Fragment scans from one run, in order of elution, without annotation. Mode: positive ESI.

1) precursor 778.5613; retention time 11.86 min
285.008	26
355.077	25
467.312	21
507.332	25
579.360	31
580.367	24
593.376	37
594.389	43
719.506	100
720.517	32

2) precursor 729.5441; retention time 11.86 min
184.074	12
197.111	13
225.048	16
344.981	17
418.224	14
589.553	14
685.440	19
692.645	13
727.472	100
729.543	95

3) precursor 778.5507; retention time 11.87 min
184.079	28
304.279	19
355.082	18
453.217	34
579.358	28
593.380	66
598.494	18
719.514	100
720.524	63
774.588	29

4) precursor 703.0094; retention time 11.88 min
245.114	17
256.159	14
285.011	19
298.279	19
327.083	14
343.718	19
447.300	18
545.367	18
603.411	14
703.001	100

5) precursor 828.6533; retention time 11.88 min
221.078	30
248.074	27
249.073	29
265.071	100
267.089	97
283.085	32
285.094	95
307.273	38
309.286	35
311.294	48

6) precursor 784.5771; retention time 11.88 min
184.070	100
307.269	11
309.271	11
448.303	10
467.302	11
469.247	11
598.485	13
677.436	14
723.499	11
782.541	11

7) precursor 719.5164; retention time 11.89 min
453.224	61
454.220	30
467.229	38
579.360	48
593.383	83
594.368	19
705.498	24
716.516	53
716.684	16
719.509	100

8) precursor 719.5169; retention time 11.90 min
453.217	72
467.234	35
579.360	88
580.363	75
593.368	98
705.495	56
716.016	50
716.527	39
717.014	47
719.525	100

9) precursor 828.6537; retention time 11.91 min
221.083	36
265.077	31
267.087	73
268.091	17
285.095	95
307.265	77
309.278	100
310.284	60
352.187	20
827.027	17

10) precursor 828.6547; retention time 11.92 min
195.104	17
221.078	18
237.114	25
249.073	33
267.085	100
285.097	53
307.259	26
310.275	21
378.317	21
719.491	20

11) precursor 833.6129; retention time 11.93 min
267.087	30
285.092	21
290.146	14
311.292	18
316.108	13
334.133	17
719.509	14
831.625	64
831.738	12
833.607	100

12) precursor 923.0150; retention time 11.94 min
316.155	10
334.163	9
360.143	19
361.151	9
362.160	33
363.163	12
380.165	33
383.186	12
866.651	16
923.014	100

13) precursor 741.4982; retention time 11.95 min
196.093	2
275.277	3
297.207	2
353.191	3
593.386	3
594.373	3
720.521	4
721.527	4
722.522	2
741.498	100

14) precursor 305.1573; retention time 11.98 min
192.871	10
194.192	7
234.043	4
235.903	8
303.149	8
303.179	14
305.156	100

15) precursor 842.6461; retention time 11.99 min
236.028	9
290.136	7
319.139	5
369.223	6
467.317	5
608.763	5
612.450	6
793.489	5
840.633	38
842.654	100

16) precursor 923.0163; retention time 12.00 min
248.026	13
355.073	18
362.164	42
380.171	19
599.506	14
677.978	17
918.737	42
920.714	19
920.766	13
923.013	100

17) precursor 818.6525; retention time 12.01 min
325.162	4
334.126	5
540.400	5
548.393	5
594.404	7
641.461	5
706.533	14
707.537	10
708.541	4
818.652	100

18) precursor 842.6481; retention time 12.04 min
236.030	7
281.117	4
719.522	3
720.520	4
730.520	6
749.292	4
840.138	3
840.631	21
840.687	3
842.650	100

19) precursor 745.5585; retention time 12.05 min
241.069	7
603.530	3
633.437	21
634.436	9
635.448	4
741.495	10
742.498	24
743.510	10
743.581	7
745.559	100

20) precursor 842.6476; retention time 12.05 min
184.073	3
236.031	4
244.132	3
279.083	3
323.293	3
606.563	3
719.521	2
782.560	2
840.629	11
842.650	100

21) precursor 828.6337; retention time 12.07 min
179.105	4
218.032	5
236.033	5
238.071	5
323.132	5
391.280	48
392.294	5
480.338	9
481.333	4
828.635	100

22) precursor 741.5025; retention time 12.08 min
221.046	5
239.056	14
263.238	11
306.283	6
337.276	7
599.504	68
600.508	25
601.510	9
603.532	6
741.499	100

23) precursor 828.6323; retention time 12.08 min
278.141	6
322.134	5
391.280	21
410.273	5
480.331	4
480.357	5
575.445	6
576.425	8
716.503	10
828.634	100

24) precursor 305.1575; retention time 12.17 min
222.859	4
224.143	9
239.144	9
262.210	11
274.877	9
287.218	7
291.147	4
305.155	100

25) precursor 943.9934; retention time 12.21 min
469.756	13
644.781	15
648.768	10
683.630	32
703.099	18
791.427	14
822.606	11
828.479	12
901.822	10
943.991	100

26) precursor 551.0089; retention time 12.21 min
212.110	76
339.296	72
358.013	76
372.277	84
394.463	100
395.485	74
406.978	88
412.763	76
441.468	72
450.472	86

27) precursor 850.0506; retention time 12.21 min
519.959	9
524.222	9
575.496	10
576.511	12
577.517	8
590.509	15
637.480	10
808.002	100
809.004	34
829.926	10

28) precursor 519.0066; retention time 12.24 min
288.313	23
327.003	25
386.472	46
395.484	46
397.667	23
433.485	28
442.771	24
451.491	100
488.705	28
517.006	24

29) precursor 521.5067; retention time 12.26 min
204.909	62
228.930	65
310.948	62
320.086	68
338.406	66
361.983	82
386.472	94
395.477	100
404.784	69
454.941	68

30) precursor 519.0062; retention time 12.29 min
330.973	31
377.975	25
395.484	100
414.461	30
424.473	48
433.496	33
443.791	27
451.491	35
462.480	26
507.505	33

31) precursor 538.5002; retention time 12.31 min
214.920	100
328.864	61
345.806	76
356.317	61
389.707	66
397.832	87
412.272	67
433.251	73
474.954	69
507.504	89

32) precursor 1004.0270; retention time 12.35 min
277.902	10
290.928	10
316.952	10
360.845	11
795.243	10
802.856	10
811.513	10
923.025	14
943.995	100
944.997	34

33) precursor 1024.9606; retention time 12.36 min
865.413	14
922.016	17
983.936	16
985.935	16
1001.944	100
1002.948	20
1003.938	56
1011.907	14
1013.945	12
1024.957	26

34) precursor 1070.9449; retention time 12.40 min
261.934	20
919.530	20
921.997	43
1011.916	100
1013.897	19
1027.331	18
1029.925	55
1030.916	19
1047.928	42
1068.994	21

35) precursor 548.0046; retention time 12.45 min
226.006	64
325.387	88
359.973	75
367.448	72
393.175	65
406.815	76
423.516	100
425.277	73
441.505	65
470.482	84

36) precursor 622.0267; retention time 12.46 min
311.916	60
318.862	69
318.916	55
372.954	90
397.462	55
431.260	56
469.209	77
480.162	56
540.012	100
564.678	67

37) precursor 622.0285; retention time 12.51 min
319.008	12
337.179	11
354.948	10
370.859	13
373.875	13
393.049	15
420.865	14
532.766	12
540.010	14
622.025	100

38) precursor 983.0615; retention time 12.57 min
333.058	15
356.071	17
429.748	20
671.101	17
758.656	16
783.683	17
922.006	100
923.019	18
940.074	15
944.004	34

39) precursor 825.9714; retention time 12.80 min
420.888	13
434.747	13
438.878	19
477.860	13
486.275	15
575.316	13
597.843	13
621.464	15
701.569	16
825.968	100

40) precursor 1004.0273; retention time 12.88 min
254.133	6
478.924	6
488.301	10
622.797	8
684.831	5
868.736	6
923.008	5
943.992	100
944.989	21
945.989	10

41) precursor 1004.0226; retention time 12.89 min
409.859	8
492.950	9
566.959	7
625.887	7
668.751	7
872.645	6
883.940	7
943.990	100
944.988	18
945.048	8

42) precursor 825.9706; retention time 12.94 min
257.942	14
429.247	12
478.949	12
514.612	15
570.796	13
599.341	16
619.714	16
664.796	13
736.767	13
825.966	100

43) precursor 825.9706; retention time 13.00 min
384.077	15
424.913	12
464.779	11
470.762	14
601.183	12
616.688	18
690.989	14
822.022	21
823.015	13
825.966	100

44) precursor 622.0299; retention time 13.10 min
205.004	10
277.910	13
315.953	9
382.945	7
384.872	7
393.971	9
440.855	7
477.974	9
540.034	18
622.026	100

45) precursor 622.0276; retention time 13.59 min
312.934	14
319.035	12
393.963	9
429.949	12
455.991	10
491.226	10
539.303	9
540.005	30
559.054	9
622.031	100

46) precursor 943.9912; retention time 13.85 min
333.363	10
366.971	7
390.887	7
442.475	8
451.875	7
507.500	9
516.997	6
560.893	7
921.968	8
943.996	100

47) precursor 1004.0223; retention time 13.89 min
451.496	10
682.854	7
698.723	7
761.745	6
823.831	9
828.711	7
921.999	14
922.063	10
943.987	100
944.981	14

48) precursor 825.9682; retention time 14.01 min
268.979	9
573.019	11
584.935	9
611.565	12
629.071	11
638.691	8
674.645	8
821.993	9
822.055	13
825.964	100

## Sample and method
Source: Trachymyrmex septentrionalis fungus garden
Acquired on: maXis
Method: C18 reversed phase, ESI, maXis Q-TOF
Extract: dichloromethane/methanol
Material: fungus garden
Title: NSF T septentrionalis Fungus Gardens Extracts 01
